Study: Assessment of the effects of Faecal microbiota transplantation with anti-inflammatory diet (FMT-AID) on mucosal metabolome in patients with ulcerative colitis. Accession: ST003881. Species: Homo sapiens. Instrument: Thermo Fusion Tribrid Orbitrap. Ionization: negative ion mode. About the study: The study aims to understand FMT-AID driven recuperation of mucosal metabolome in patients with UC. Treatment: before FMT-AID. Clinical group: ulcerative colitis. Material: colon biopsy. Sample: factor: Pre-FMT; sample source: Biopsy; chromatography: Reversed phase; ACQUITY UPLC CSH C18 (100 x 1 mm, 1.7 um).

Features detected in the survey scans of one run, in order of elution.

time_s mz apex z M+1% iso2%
580 383.2448 7.2e4 - - -
580 244.1380 4.4e4 - - -
580 508.3422 3.3e4 - - -
580 528.2646 3.2e4 - - -
580 568.3888 2.6e4 - - -
580 704.3389 2.6e4 - - -
580 279.1607 2.3e4 - - -
580 251.1656 1.8e4 - - -
580 511.2578 1.7e4 - - -
580 850.5627 1.5e4 - - -
581 636.3511 1.9e5 1 30 -
581 506.3261 1.7e5 1 29 -
581 399.2033 1.5e5 - - -
581 558.3346 1.2e5 1 27 32
581 534.3578 9.0e4 1 29 -
581 447.2375 7.7e4 - - -
581 415.2268 3.1e4 - - -
581 640.2937 2.7e4 - - -
581 329.1976 2.2e4 - - -
581 217.1446 2.2e4 - - -
581 307.1923 1.8e4 - - -
581 449.1514 1.4e4 - - -
583 331.2496 2.6e5 - - -
583 431.2216 2.5e5 - - -
583 450.3000 2.1e5 1 22 -
583 441.2505 8.6e4 - - -
583 255.1216 7.9e4 - - -
583 393.2291 7.4e4 - - -
583 397.1877 5.1e4 - - -
583 255.1606 4.6e4 - - -
583 259.1919 4.0e4 - - -
583 654.3097 3.6e4 - - -
583 585.3537 3.3e4 - - -
583 326.2344 2.4e4 - - -
583 411.2763 2.4e4 - - -
583 165.0557 2.3e4 - - -
583 183.0298 1.7e4 - - -
583 355.1961 1.4e4 - - -
585 381.2655 1.3e5 - - -
585 229.1812 8.7e4 - - -
